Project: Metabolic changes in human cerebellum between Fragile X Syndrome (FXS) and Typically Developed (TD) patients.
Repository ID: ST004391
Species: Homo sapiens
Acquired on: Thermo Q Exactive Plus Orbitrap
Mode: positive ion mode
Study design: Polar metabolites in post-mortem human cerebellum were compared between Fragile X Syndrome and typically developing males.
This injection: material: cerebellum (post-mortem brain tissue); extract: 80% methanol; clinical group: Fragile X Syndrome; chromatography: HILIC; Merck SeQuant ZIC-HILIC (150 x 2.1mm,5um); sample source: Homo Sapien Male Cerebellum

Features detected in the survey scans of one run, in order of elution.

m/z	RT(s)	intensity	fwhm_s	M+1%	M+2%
216.008	521	6.8e4	15	-	-
170.022	521	4.8e4	10	-	-
172.986	521	4.3e4	13	-	-
134.081	521	3.9e4	13	-	-
134.118	521	3.6e4	208	-	-
82.066	521	3.6e4	13	-	-
221.074	521	2.9e4	41	-	-
140.126	521	2.6e4	22	-	-
284.331	521	2.6e4	18	-	-
753.517	521	2.3e4	13	-	-
315.158	522	1.5e5	12	-	-
331.005	522	5.1e4	7	-	-
128.996	522	3.4e4	13	-	-
166.065	522	2.2e4	12	-	-
76.040	524	1.4e5	12	-	-
309.023	524	9.0e4	10	-	-
330.073	524	8.2e4	13	-	-
212.106	524	8.2e4	32	-	-
263.074	524	7.2e4	13	-	-
445.164	524	5.6e4	17	-	-
213.952	524	5.0e4	13	-	-
143.154	524	4.8e4	130	-	-
209.069	524	4.6e4	15	-	-
276.001	524	3.6e4	9	-	-
171.100	524	3.2e4	79	-	-
227.114	524	3.2e4	9	-	-
212.109	524	3.1e4	19	-	-
124.043	524	2.9e4	16	-	-
531.407	524	2.5e4	34	-	-
142.098	524	2.4e4	7	-	-
120.102	524	2.3e4	12	-	-
74.090	524	2.1e4	10	-	-
231.111	524	2.0e4	19	-	-
170.042	525	1.4e5	9	-	-
380.095	525	1.1e5	13	-	-
207.998	525	1.0e5	13	-	-
260.027	525	9.5e4	13	-	-
279.012	525	7.5e4	9	-	-
352.030	525	7.1e4	9	-	-
394.997	525	4.7e4	10	-	-
148.041	525	4.4e4	10	-	-
212.064	525	4.0e4	10	-	-
261.108	525	3.9e4	10	-	-
239.106	525	3.6e4	50	-	-
449.133	525	3.3e4	7	-	-
129.139	525	3.2e4	23	-	-
252.108	525	3.1e4	6	-	-
575.209	525	2.7e4	9	-	-
214.006	525	2.7e4	9	-	-
153.091	525	2.5e4	73	-	-
230.175	525	2.5e4	20	-	-
375.010	527	8.4e4	9	-	-
212.085	527	8.2e4	139	-	-
419.036	527	7.5e4	7	-	-
286.033	527	7.4e4	15	-	-
427.151	527	6.7e4	7	-	-
329.149	527	5.9e4	7	-	-
266.988	527	5.8e4	13	-	-
85.029	527	5.7e4	12	-	-
317.083	527	5.3e4	10	-	-
191.970	527	5.0e4	13	-	-
133.134	527	4.3e4	55	-	-
239.970	527	3.6e4	6	-	-
158.165	527	3.5e4	121	-	-
131.047	527	3.2e4	12	-	-
160.181	527	3.2e4	45	-	-
311.018	527	3.2e4	9	-	-
359.148	527	3.1e4	10	-	-
152.107	527	2.8e4	26	-	-
136.112	527	2.3e4	61	-	-
796.539	527	2.2e4	29	-	-
89.108	528	1.6e5	35	-	-
201.017	528	1.3e5	13	-	-
131.034	528	9.3e4	12	-	-
186.016	528	8.7e4	9	-	-
342.139	528	7.5e4	38	-	-
374.013	528	5.8e4	10	-	-
441.018	528	5.7e4	10	-	-
195.003	528	4.6e4	12	-	-
201.007	528	4.1e4	7	-	-
297.242	528	3.8e4	72	-	-
355.026	528	3.3e4	9	-	-
170.129	528	2.9e4	69	-	-
153.102	528	2.6e4	19	-	-
157.984	528	2.4e4	41	-	-
145.170	528	2.4e4	7	-	-
211.056	529	3.8e4	12	-	-
265.104	529	3.6e4	164	-	-
164.092	529	3.1e4	50	-	-
255.155	529	2.7e4	12	-	-
115.087	531	9.1e4	13	-	-
401.010	531	8.1e4	10	-	-
184.064	531	7.2e4	12	-	-
246.004	531	5.7e4	16	-	-
388.989	531	5.1e4	17	-	-
367.139	531	5.1e4	9	-	-
203.012	531	5.0e4	17	-	-
709.490	531	4.1e4	70	-	-
398.265	531	3.8e4	79	-	-
177.100	531	3.7e4	6	-	-
399.130	531	3.5e4	6	-	-
283.998	531	2.8e4	7	-	-
132.089	531	2.2e4	10	-	-
399.144	532	7.6e4	12	-	-
395.161	532	7.3e4	10	-	-
244.165	532	6.5e4	22	-	-
185.071	532	5.8e4	12	-	-
387.046	532	4.6e4	10	-	-
125.000	532	4.1e4	10	-	-
395.067	532	3.6e4	6	-	-
174.007	532	3.0e4	80	-	-
381.023	532	2.9e4	7	-	-
403.132	532	2.7e4	12	-	-
185.012	532	2.7e4	9	-	-
89.073	532	2.7e4	36	-	-
258.279	532	2.7e4	19	-	-
113.071	534	1.5e5	15	-	-
272.172	534	1.2e5	15	-	-
381.103	534	8.8e4	7	-	-
358.999	534	8.2e4	10	-	-
116.071	534	8.2e4	17	-	-
379.028	534	7.1e4	12	-	-
339.013	534	6.2e4	12	-	-
229.012	534	5.6e4	10	-	-
305.981	534	4.4e4	12	-	-
403.085	534	3.3e4	6	-	-
360.995	534	3.1e4	9	-	-
114.055	534	3.1e4	47	-	-
213.123	534	2.2e4	20	-	-
337.017	535	1.6e5	10	-	-
452.217	535	1.1e5	12	-	-
276.167	535	1.0e5	10	-	-
235.993	535	9.8e4	13	-	-
116.034	535	8.0e4	10	-	-
221.113	535	7.2e4	13	-	-
144.066	535	6.4e4	12	-	-
124.087	535	4.7e4	25	-	-
93.045	535	2.6e4	9	-	-
231.007	535	2.5e4	10	-	-
365.012	537	1.1e5	9	-	-
386.994	537	6.7e4	7	-	-
373.030	537	4.9e4	10	-	-
367.007	537	4.3e4	6	-	-
88.079	537	3.9e4	48	-	-
230.010	537	3.6e4	7	-	-
157.074	537	3.6e4	13	-	-
758.220	537	2.5e4	20	-	-
285.119	538	6.4e4	15	-	-
324.997	538	6.2e4	9	-	-
182.022	538	6.2e4	12	-	-
227.010	538	6.2e4	12	-	-
181.014	538	5.3e4	56	-	-
242.127	538	5.1e4	12	-	-
274.274	538	3.2e4	60	-	-
204.087	538	2.9e4	32	-	-
212.081	538	2.8e4	13	-	-
709.516	538	2.7e4	28	-	-
171.157	538	2.7e4	10	-	-
90.055	538	2.0e4	26	-	-
198.149	538	1.9e4	12	-	-
323.002	540	1.5e5	9	-	-
230.023	540	1.3e5	13	-	-
231.989	540	8.8e4	13	-	-
274.013	540	8.7e4	13	-	-
234.984	540	4.1e4	12	-	-
346.979	540	3.9e4	7	-	-
125.972	540	2.8e4	9	-	-
190.994	540	2.8e4	9	-	-
230.248	540	2.5e4	48	-	-
152.071	540	2.4e4	45	-	-
263.111	541	1.2e5	12	-	-
344.984	541	9.1e4	10	-	-
224.103	541	6.1e4	13	-	-
193.983	541	4.6e4	9	-	-
140.996	541	3.8e4	38	-	-
279.085	541	3.7e4	12	-	-
268.947	541	3.6e4	10	-	-
201.087	541	3.3e4	10	-	-
214.180	541	2.9e4	58	-	-
209.154	541	2.4e4	9	-	-
149.096	541	2.3e4	60	-	-
252.144	541	2.3e4	20	-	-
183.010	541	1.9e4	7	-	-
199.011	541	1.7e4	12	-	-
254.968	543	7.1e4	13	-	-
248.160	543	4.9e4	12	-	-
253.970	543	3.5e4	9	-	-
270.148	543	3.4e4	10	-	-
285.093	543	3.3e4	6	-	-
173.021	543	2.6e4	6	-	-
219.098	544	6.6e4	13	-	-
98.985	544	4.9e4	54	-	-
253.934	544	2.8e4	10	-	-
267.913	544	2.0e4	7	-	-
126.103	546	4.5e4	44	-	-
271.103	546	3.2e4	9	-	-
200.128	546	2.3e4	25	-	-
143.118	546	2.0e4	9	-	-
428.037	547	4.3e4	12	-	-
284.053	547	3.9e4	13	-	-
